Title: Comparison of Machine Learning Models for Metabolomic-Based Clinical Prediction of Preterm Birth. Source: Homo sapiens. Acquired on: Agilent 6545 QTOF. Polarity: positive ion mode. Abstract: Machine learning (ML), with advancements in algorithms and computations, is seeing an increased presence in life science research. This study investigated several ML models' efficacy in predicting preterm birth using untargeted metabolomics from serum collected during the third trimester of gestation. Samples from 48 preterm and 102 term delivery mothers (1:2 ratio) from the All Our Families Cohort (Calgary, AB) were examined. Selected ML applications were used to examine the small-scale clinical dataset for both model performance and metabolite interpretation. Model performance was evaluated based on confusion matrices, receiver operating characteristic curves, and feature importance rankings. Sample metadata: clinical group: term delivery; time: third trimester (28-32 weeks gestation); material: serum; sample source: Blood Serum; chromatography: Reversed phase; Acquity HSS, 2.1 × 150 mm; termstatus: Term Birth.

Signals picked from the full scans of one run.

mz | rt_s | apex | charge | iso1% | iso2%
574.173 | 446 | 7.9e2 | - | - | -
473.064 | 446 | 7.3e2 | - | - | -
623.228 | 446 | 7.3e2 | - | - | -
188.000 | 447 | 3.7e3 | 1 | 7 | 67
475.256 | 447 | 2.5e3 | 1 | 19 | -
350.218 | 447 | 2.0e3 | 2 | 36 | -
369.188 | 447 | 1.8e3 | 1 | 21 | -
373.663 | 447 | 1.3e3 | - | - | -
379.171 | 447 | 1.2e3 | 1 | 27 | -
259.136 | 447 | 8.7e2 | - | - | -
425.176 | 447 | 8.0e2 | - | - | -
257.106 | 447 | 2.1e3 | 1 | 16 | -
512.202 | 447 | 1.8e3 | - | - | -
401.218 | 447 | 1.0e3 | - | - | -
525.254 | 447 | 8.0e2 | - | - | -
191.995 | 447 | 9.7e2 | - | - | -
231.143 | 447 | 8.0e2 | - | - | -
319.082 | 448 | 1.4e3 | - | - | -
304.151 | 448 | 9.9e2 | - | - | -
305.115 | 448 | 7.3e2 | - | - | -
57.069 | 448 | 3.6e3 | - | - | -
245.114 | 448 | 2.9e3 | - | - | -
349.157 | 448 | 2.8e3 | 1 | 20 | -
290.268 | 448 | 2.2e3 | 1 | 23 | -
364.117 | 448 | 1.2e3 | - | - | -
175.080 | 448 | 1.1e3 | - | - | -
112.990 | 448 | 9.1e2 | - | - | -
305.134 | 448 | 9.1e2 | - | - | -
257.172 | 448 | 7.6e2 | - | - | -
385.182 | 449 | 2.5e3 | 1 | 17 | -
355.171 | 449 | 2.3e3 | - | - | -
409.182 | 449 | 1.6e3 | 1 | 22 | -
399.234 | 449 | 1.6e3 | 1 | 25 | -
439.192 | 449 | 1.6e3 | 1 | 18 | -
185.153 | 449 | 1.1e3 | - | - | -
331.187 | 449 | 1.1e3 | - | - | -
369.223 | 449 | 1.0e3 | - | - | -
313.197 | 449 | 3.1e3 | 1 | 16 | -
313.096 | 449 | 1.1e3 | - | - | -
305.133 | 449 | 8.4e2 | - | - | -
394.183 | 449 | 8.3e2 | - | - | -
170.083 | 449 | 2.3e3 | - | - | -
392.728 | 449 | 8.8e2 | - | - | -
310.200 | 449 | 8.3e2 | - | - | -
280.188 | 450 | 7.4e2 | - | - | -
259.129 | 450 | 2.3e3 | 1 | 15 | -
303.155 | 450 | 1.5e3 | - | - | -
129.057 | 450 | 1.5e3 | - | - | -
359.203 | 450 | 9.1e2 | - | - | -
353.156 | 450 | 8.1e2 | - | - | -
293.135 | 450 | 5.1e3 | 1 | 15 | -
172.028 | 450 | 3.9e3 | - | - | -
235.130 | 450 | 1.5e3 | - | - | -
365.155 | 450 | 1.2e3 | - | - | -
289.139 | 450 | 1.1e3 | - | - | -
375.176 | 450 | 1.1e3 | - | - | -
318.075 | 451 | 1.9e3 | - | - | -
293.171 | 451 | 2.9e3 | 1 | 17 | -
277.140 | 451 | 2.9e3 | 1 | 14 | -
261.168 | 451 | 1.2e3 | - | - | -
243.158 | 451 | 1.9e3 | 1 | 19 | -
311.146 | 451 | 1.7e3 | - | - | -
325.162 | 451 | 7.9e2 | - | - | -
229.142 | 451 | 7.3e2 | - | - | -
295.186 | 452 | 2.4e3 | 1 | 19 | -
217.119 | 452 | 1.9e3 | - | - | -
163.112 | 452 | 1.2e3 | - | - | -
211.131 | 452 | 2.4e3 | - | - | -
403.229 | 452 | 8.5e2 | - | - | -
325.125 | 452 | 8.0e2 | - | - | -
139.111 | 452 | 8.1e2 | - | - | -
288.252 | 453 | 2.9e3 | 1 | 15 | -
233.105 | 453 | 2.6e3 | 1 | 20 | -
462.278 | 453 | 2.6e3 | 2 | 46 | -
315.178 | 453 | 1.8e3 | - | - | -
332.205 | 453 | 1.5e3 | - | - | -
418.754 | 453 | 1.2e3 | - | - | -
272.257 | 453 | 9.8e2 | - | - | -
769.489 | 453 | 8.9e2 | - | - | -
179.104 | 453 | 7.7e2 | - | - | -
484.291 | 453 | 2.4e3 | 2 | 47 | -
295.150 | 453 | 1.8e3 | 1 | 17 | -
206.151 | 453 | 1.8e3 | - | - | -
333.166 | 453 | 1.4e3 | 1 | 22 | -
528.819 | 453 | 9.5e2 | 2 | 38 | -
550.331 | 454 | 1.3e3 | 1 | 30 | -
725.463 | 454 | 1.3e3 | 1 | 33 | -
197.581 | 454 | 9.4e2 | - | - | -
102.091 | 454 | 9.3e2 | - | - | -
440.265 | 454 | 2.8e3 | 2 | 44 | -
506.305 | 454 | 2.0e3 | 2 | 53 | -
637.411 | 454 | 1.2e3 | - | - | -
572.343 | 454 | 1.0e3 | - | - | -
437.787 | 454 | 7.6e2 | 2 | 42 | -
309.145 | 454 | 5.6e3 | 1 | 18 | -
418.252 | 455 | 2.8e3 | - | - | -
528.318 | 455 | 1.7e3 | - | - | -
681.437 | 455 | 1.3e3 | 1 | 34 | -
393.187 | 455 | 1.1e3 | - | - | -
219.135 | 455 | 9.6e2 | - | - | -
329.158 | 455 | 9.4e2 | - | - | -
594.357 | 455 | 8.4e2 | 2 | 53 | -
396.239 | 455 | 2.1e3 | 2 | 50 | -
451.228 | 455 | 8.8e2 | - | - | -
259.093 | 455 | 4.9e3 | 1 | 12 | -
302.214 | 455 | 1.7e3 | 1 | 23 | -
374.226 | 456 | 1.2e3 | - | - | -
309.165 | 456 | 1.2e3 | - | - | -
449.249 | 456 | 1.2e3 | - | - | -
407.202 | 456 | 4.1e3 | - | - | -
239.124 | 456 | 2.7e3 | - | - | -
89.507 | 456 | 2.5e3 | - | - | -
239.161 | 456 | 7.4e2 | - | - | -
91.054 | 456 | 8.8e2 | - | - | -
405.250 | 457 | 1.1e3 | - | - | -
148.562 | 457 | 8.6e2 | - | - | -
593.385 | 457 | 7.3e2 | - | - | -
136.059 | 457 | 8.8e2 | - | - | -
408.205 | 457 | 8.3e2 | - | - | -
199.132 | 457 | 7.7e2 | - | - | -
289.176 | 457 | 9.0e2 | - | - | -
457.202 | 458 | 8.2e2 | - | - | -
122.964 | 458 | 7.6e2 | - | - | -
281.135 | 458 | 2.3e3 | - | - | -
332.182 | 458 | 9.4e2 | - | - | -
185.153 | 458 | 1.0e3 | - | - | -
132.003 | 459 | 2.2e3 | - | - | -
399.199 | 459 | 8.2e2 | - | - | -
409.218 | 459 | 3.3e3 | 1 | 18 | -
172.169 | 459 | 2.4e3 | - | - | -
345.202 | 459 | 2.3e3 | 1 | 20 | -
288.289 | 459 | 1.6e3 | 1 | 21 | -
335.182 | 459 | 4.6e3 | 1 | 17 | -
133.557 | 459 | 1.1e3 | - | - | -
244.262 | 460 | 2.0e3 | - | - | -
98.096 | 461 | 5.3e3 | 1 | 7 | -
203.088 | 461 | 9.6e2 | 2 | 33 | -
182.575 | 461 | 5.5e3 | 2 | 22 | -
249.146 | 461 | 3.0e3 | 1 | 17 | -
315.215 | 461 | 2.4e3 | 1 | 18 | -
267.158 | 461 | 6.1e3 | 1 | 18 | -
329.133 | 461 | 1.5e3 | 1 | 20 | -
289.140 | 462 | 5.6e3 | 1 | 13 | -
316.187 | 462 | 7.3e2 | - | - | -
343.294 | 462 | 2.0e3 | - | - | -
395.202 | 462 | 1.4e3 | - | - | -
206.117 | 462 | 2.8e3 | - | - | -
268.188 | 462 | 2.6e3 | - | - | -
181.122 | 462 | 1.4e3 | - | - | -
241.176 | 462 | 1.1e3 | - | - | -
203.104 | 463 | 2.3e3 | - | - | -
383.202 | 463 | 1.3e3 | - | - | -
483.255 | 463 | 5.8e3 | 1 | 19 | -
285.256 | 463 | 4.1e3 | 1 | 21 | -
519.291 | 463 | 8.8e2 | - | - | -
253.140 | 463 | 3.3e3 | 1 | 15 | -
231.062 | 463 | 3.1e3 | 1 | 12 | -
163.038 | 463 | 1.1e3 | - | - | -
297.130 | 464 | 1.9e3 | 1 | 18 | 23
304.283 | 464 | 4.8e3 | 1 | 16 | -
423.197 | 464 | 2.6e3 | 1 | 19 | -
162.128 | 464 | 1.1e3 | - | - | -
289.200 | 465 | 1.9e3 | 1 | 17 | -
68.993 | 465 | 1.6e3 | - | - | -
184.590 | 465 | 8.5e2 | - | - | -
277.140 | 465 | 5.3e3 | 1 | 13 | -
329.194 | 465 | 1.7e3 | 1 | 22 | -
180.102 | 465 | 9.0e2 | - | - | -
331.150 | 466 | 1.8e3 | 1 | 18 | -
204.588 | 466 | 8.8e2 | - | - | -
302.267 | 466 | 7.9e2 | - | - | -
347.145 | 467 | 1.5e3 | 1 | 20 | -
363.213 | 467 | 1.6e3 | 1 | 23 | -
394.218 | 468 | 1.8e3 | 1 | 24 | -
281.171 | 469 | 2.4e3 | 1 | 19 | -
147.030 | 469 | 1.1e3 | - | - | -
172.169 | 469 | 3.1e3 | - | - | -
283.151 | 469 | 2.2e3 | 1 | 17 | -
242.283 | 469 | 1.5e3 | - | - | -
313.196 | 469 | 9.2e2 | - | - | -
84.960 | 469 | 2.2e3 | - | - | -
313.161 | 470 | 3.8e3 | 1 | 13 | -
244.263 | 470 | 3.2e3 | 1 | 16 | -
186.956 | 470 | 1.4e3 | - | - | -
255.065 | 470 | 9.2e2 | - | - | -
180.136 | 471 | 3.4e3 | - | - | -
391.208 | 471 | 2.3e3 | 1 | 20 | -
214.252 | 471 | 8.4e2 | - | - | -
253.176 | 471 | 3.6e3 | 1 | 14 | -
369.225 | 471 | 1.0e3 | 1 | 26 | -
339.215 | 471 | 8.6e2 | - | - | -
229.271 | 471 | 2.3e3 | - | - | -
393.187 | 471 | 2.1e3 | 1 | 17 | -
351.214 | 471 | 1.1e3 | - | - | -
119.067 | 471 | 8.7e2 | - | - | -
304.283 | 472 | 2.6e3 | 1 | 18 | -
250.114 | 472 | 1.3e3 | - | - | -
251.124 | 472 | 3.1e3 | 1 | 13 | -
247.166 | 472 | 1.9e3 | 1 | 14 | -
579.361 | 472 | 1.5e3 | - | - | -
404.203 | 472 | 1.3e3 | - | - | -
377.191 | 472 | 1.1e3 | - | - | -
397.182 | 473 | 3.1e3 | 1 | 21 | -
200.164 | 473 | 1.6e3 | - | - | -
209.114 | 473 | 1.3e3 | - | - | -
223.063 | 473 | 1.3e3 | - | - | -
601.365 | 473 | 1.0e3 | - | - | -
535.335 | 473 | 2.2e3 | - | - | -
623.389 | 473 | 8.7e2 | - | - | -
403.264 | 474 | 3.5e3 | 1 | 21 | -
513.814 | 474 | 1.1e3 | - | - | -
491.311 | 474 | 3.0e3 | 1 | 24 | -
343.173 | 474 | 1.9e3 | - | - | -
204.138 | 474 | 1.5e3 | - | - | -
535.827 | 474 | 1.1e3 | - | - | -
491.801 | 474 | 1.1e3 | - | - | -
344.181 | 474 | 9.5e2 | - | - | -
447.288 | 475 | 3.9e3 | - | - | -
357.166 | 475 | 3.4e3 | 1 | 17 | -
513.312 | 475 | 2.3e3 | 1 | 20 | -
557.338 | 475 | 1.6e3 | 2 | 53 | -
341.192 | 475 | 9.9e2 | - | - | -
583.253 | 475 | 9.3e2 | - | - | -
160.956 | 475 | 9.0e2 | - | - | -
322.200 | 475 | 2.1e3 | - | - | -
226.119 | 475 | 2.6e3 | 1 | 26 | -
439.192 | 475 | 1.6e3 | 1 | 23 | -
295.150 | 475 | 1.5e3 | - | - | -
305.170 | 476 | 2.8e3 | 1 | 20 | -
469.286 | 476 | 2.4e3 | - | - | -
448.292 | 476 | 7.8e2 | - | - | -
309.166 | 476 | 2.4e3 | 1 | 20 | -
238.179 | 476 | 2.0e3 | 1 | 17 | -
315.213 | 476 | 1.8e3 | 1 | 22 | -
633.253 | 476 | 1.5e3 | 1 | 35 | -
235.130 | 477 | 1.5e3 | - | - | -
447.775 | 477 | 1.1e3 | - | - | -
150.016 | 477 | 4.6e3 | - | - | -
302.268 | 477 | 3.2e3 | - | - | -
150.513 | 477 | 1.8e3 | - | - | -
459.067 | 477 | 1.3e3 | 1 | 29 | -
236.074 | 477 | 1.2e3 | - | - | -
319.989 | 477 | 1.0e3 | - | - | -
171.026 | 477 | 9.3e2 | 2 | 30 | -
375.176 | 477 | 8.1e2 | - | - | -
219.047 | 477 | 4.3e3 | 1 | 14 | -
347.040 | 477 | 3.4e3 | 2 | 40 | -
180.963 | 477 | 2.8e3 | - | - | -
129.001 | 477 | 2.2e3 | - | - | -
158.519 | 477 | 1.9e3 | 2 | 29 | -
162.038 | 477 | 1.5e3 | 2 | 31 | -
359.239 | 477 | 1.3e3 | 1 | 23 | -
469.788 | 477 | 1.1e3 | 2 | 39 | -
239.020 | 477 | 1.0e3 | - | - | -
175.024 | 477 | 9.9e2 | - | - | -
125.005 | 477 | 8.6e2 | - | - | -
328.150 | 477 | 7.3e2 | - | - | -
179.014 | 478 | 3.5e3 | 2 | 24 | -
178.013 | 478 | 2.7e3 | 2 | 22 | -
425.260 | 478 | 1.9e3 | - | - | -
180.012 | 478 | 1.4e3 | - | - | -
331.150 | 478 | 1.2e3 | - | - | -
259.533 | 478 | 8.0e2 | - | - | -
413.136 | 478 | 2.1e3 | - | - | -
411.197 | 478 | 8.7e2 | - | - | -
292.187 | 478 | 1.1e3 | - | - | -
298.200 | 479 | 9.9e2 | - | - | -
402.247 | 479 | 7.6e2 | - | - | -
385.221 | 479 | 4.3e3 | 1 | 16 | -
247.176 | 479 | 1.1e3 | - | - | -
181.158 | 479 | 7.3e2 | - | - | -
289.176 | 479 | 4.9e3 | 1 | 15 | -
225.196 | 479 | 2.6e3 | 1 | 15 | -
212.088 | 479 | 1.8e3 | 2 | 25 | -
172.170 | 480 | 4.9e3 | 1 | 9 | -
286.273 | 480 | 1.4e3 | - | - | -
425.762 | 480 | 8.3e2 | 2 | 35 | -
294.203 | 481 | 1.4e3 | - | - | -
205.120 | 481 | 1.2e3 | - | - | -
249.205 | 481 | 7.6e2 | - | - | -
251.161 | 481 | 1.4e3 | - | - | -
273.145 | 481 | 1.2e3 | - | - | -
299.122 | 481 | 3.0e3 | 1 | 16 | -
167.570 | 481 | 2.5e3 | 2 | 22 | -
379.171 | 481 | 1.5e3 | 1 | 20 | -
195.137 | 481 | 9.5e2 | - | - | -
304.187 | 481 | 8.6e2 | - | - | -
188.083 | 482 | 1.8e3 | 2 | 23 | -
61.007 | 482 | 7.9e2 | - | - | -
281.135 | 482 | 8.2e2 | - | - | -
385.138 | 482 | 8.6e2 | - | - | -
361.197 | 483 | 2.1e3 | 1 | 22 | -
369.187 | 483 | 9.8e2 | - | - | -
381.233 | 483 | 8.3e2 | 2 | 51 | -
225.148 | 483 | 1.2e3 | - | - | -
419.238 | 483 | 9.7e2 | - | - | -
247.130 | 484 | 2.5e3 | - | - | -
223.130 | 485 | 1.0e3 | - | - | -
261.109 | 485 | 1.5e3 | - | - | -
339.176 | 485 | 1.4e3 | 1 | 29 | -
332.182 | 485 | 8.9e2 | - | - | -
289.140 | 485 | 3.7e3 | 1 | 17 | -
353.192 | 486 | 1.5e3 | 1 | 21 | -
307.187 | 486 | 5.4e3 | 1 | 20 | -
349.161 | 487 | 1.9e3 | - | - | -
405.222 | 487 | 7.8e2 | - | - | -
199.169 | 488 | 1.1e3 | - | - | -
330.166 | 488 | 8.1e2 | - | - | -
125.986 | 488 | 3.5e3 | - | - | -
142.976 | 488 | 1.3e3 | - | - | -
267.119 | 488 | 9.9e2 | - | - | -
425.213 | 488 | 9.2e2 | - | - | -
265.104 | 488 | 2.9e3 | 1 | 16 | -
381.150 | 488 | 9.5e2 | - | - | -
435.233 | 488 | 9.4e2 | - | - | -
156.578 | 489 | 1.8e3 | - | - | -
347.218 | 489 | 9.0e2 | - | - | -
317.127 | 489 | 8.1e2 | - | - | -
286.273 | 489 | 2.4e3 | 1 | 13 | -
271.130 | 489 | 1.1e3 | - | - | -
233.114 | 490 | 2.4e3 | 1 | 14 | -
369.223 | 490 | 4.5e3 | 1 | 16 | -
325.161 | 490 | 1.0e3 | - | - | -
337.161 | 491 | 1.1e3 | - | - | -
351.176 | 491 | 1.5e3 | - | - | -
157.083 | 491 | 1.2e3 | - | - | -
343.186 | 491 | 1.1e3 | - | - | -
367.208 | 491 | 5.6e3 | 1 | 21 | -
365.192 | 491 | 1.9e3 | 1 | 19 | -
302.304 | 491 | 1.7e3 | 1 | 21 | -
307.150 | 491 | 1.3e3 | - | - | -
293.135 | 491 | 9.3e2 | - | - | -
397.182 | 491 | 8.5e2 | - | - | -
319.150 | 492 | 1.5e3 | - | - | -
183.069 | 492 | 9.8e2 | - | - | -
140.068 | 492 | 1.3e3 | - | - | -
219.135 | 492 | 1.3e3 | - | - | -
257.070 | 492 | 1.2e3 | - | - | -
383.172 | 492 | 1.2e3 | - | - | -
450.319 | 492 | 1.1e3 | - | - | -
359.217 | 492 | 1.0e3 | - | - | -
414.298 | 492 | 1.0e3 | 1 | 35 | -
361.161 | 492 | 7.6e2 | - | - | -
353.156 | 492 | 2.9e3 | 1 | 19 | -
472.301 | 492 | 2.2e3 | 1 | 25 | -
285.064 | 492 | 1.4e3 | - | - | -
224.095 | 492 | 9.3e2 | - | - | -
347.265 | 492 | 8.6e2 | - | - | -
432.309 | 492 | 8.0e2 | - | - | -
179.143 | 493 | 1.8e3 | - | - | -
439.192 | 493 | 9.2e2 | - | - | -
230.112 | 493 | 8.8e2 | - | - | -
265.176 | 493 | 1.3e3 | - | - | -
299.145 | 494 | 3.3e3 | 1 | 14 | -
421.181 | 494 | 1.7e3 | 1 | 25 | -
608.372 | 494 | 9.7e2 | 2 | 62 | -
240.120 | 494 | 2.7e3 | - | - | -
255.099 | 494 | 2.3e3 | 1 | 16 | -
586.359 | 494 | 1.2e3 | 2 | 62 | -
233.151 | 494 | 1.7e3 | 1 | 18 | -
323.146 | 494 | 8.0e2 | - | - | -
309.130 | 495 | 6.3e3 | 1 | 15 | -
248.162 | 495 | 1.9e3 | - | - | -
253.141 | 495 | 1.7e3 | - | - | -
275.123 | 495 | 1.1e3 | - | - | -
343.207 | 495 | 1.9e3 | - | - | -
155.570 | 495 | 9.6e2 | - | - | -
199.169 | 495 | 8.8e2 | - | - | -
404.204 | 496 | 2.4e3 | - | - | -
564.346 | 496 | 1.5e3 | 2 | 57 | -
176.143 | 496 | 1.5e3 | - | - | -
425.134 | 496 | 1.4e3 | - | - | -
213.148 | 496 | 9.8e2 | - | - | -
387.178 | 496 | 2.2e3 | 1 | 26 | -
405.187 | 496 | 1.1e3 | - | - | -
245.151 | 496 | 7.5e2 | - | - | -
218.153 | 497 | 1.8e3 | 1 | 19 | -
189.090 | 497 | 1.1e3 | - | - | -
240.134 | 497 | 3.0e3 | - | - | -
542.333 | 497 | 1.8e3 | 2 | 50 | -
291.205 | 497 | 8.0e2 | - | - | -
207.135 | 497 | 2.6e3 | 1 | 12 | -
520.320 | 497 | 2.2e3 | - | - | -
128.951 | 497 | 2.1e3 | - | - | -
262.177 | 498 | 2.5e3 | - | - | -
335.182 | 498 | 2.9e3 | - | - | -
285.205 | 498 | 2.6e3 | 1 | 18 | -
303.216 | 498 | 2.1e3 | 1 | 15 | -
295.150 | 498 | 1.5e3 | 1 | 21 | -
259.129 | 498 | 1.5e3 | - | - | -
96.960 | 498 | 1.1e3 | - | - | -
191.598 | 498 | 1.0e3 | - | - | -
327.155 | 499 | 1.6e3 | - | - | -
171.085 | 499 | 7.7e2 | - | - | -
520.822 | 499 | 1.1e3 | 2 | 35 | -
498.809 | 499 | 1.1e3 | - | - | -
341.171 | 499 | 3.5e3 | 1 | 19 | -
379.171 | 500 | 2.8e3 | 1 | 17 | -
126.075 | 500 | 1.6e3 | - | - | -
105.562 | 500 | 1.2e3 | - | - | -
